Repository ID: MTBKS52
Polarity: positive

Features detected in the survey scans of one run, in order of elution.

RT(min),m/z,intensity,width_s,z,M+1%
14.67,508.274,1.8e1,5,-,-
14.67,722.409,1.5e1,2,-,-
14.67,576.569,1.3e1,4,-,-
14.67,739.435,1.3e1,5,-,-
14.68,588.766,1.5e1,4,-,-
14.68,632.630,1.2e1,5,-,-
14.68,606.623,1.1e1,4,-,-
14.69,641.132,2.1e1,4,-,-
14.69,564.553,1.8e1,3,-,-
14.69,494.482,1.6e1,6,-,-
14.69,640.301,8.1e0,6,-,-
14.70,687.158,2.1e1,12,-,-
14.70,584.485,1.4e1,5,-,-
14.70,592.593,1.2e1,4,-,-
14.70,610.639,1.1e1,4,-,-
14.70,113.970,1.0e1,6,-,-
14.70,686.123,1.0e1,5,-,-
14.70,551.538,8.2e0,3,-,-
14.71,989.547,1.3e1,4,-,-
14.71,566.579,1.2e1,6,-,-
14.71,304.981,2.4e1,9,-,-
14.71,969.568,2.0e1,6,-,-
14.71,537.196,1.7e1,3,-,-
14.71,662.669,1.1e1,6,-,-
14.72,578.211,2.0e1,3,-,-
14.72,508.287,1.9e1,3,-,-
14.73,314.287,5.6e1,7,-,-
14.73,967.550,2.4e1,3,-,-
14.73,468.477,1.5e1,4,-,-
14.73,618.613,1.4e1,4,-,-
14.73,628.573,1.0e1,3,-,-
14.74,580.590,1.6e1,8,-,-
14.74,241.896,1.2e1,4,-,-
14.74,550.563,1.2e1,5,-,-
14.75,520.489,1.5e1,5,-,-
14.75,512.251,1.5e1,4,-,-
14.75,568.583,1.5e1,5,-,-
14.75,182.199,1.1e1,8,-,-
14.76,483.287,2.8e1,4,-,-
14.76,522.514,1.7e1,10,-,-
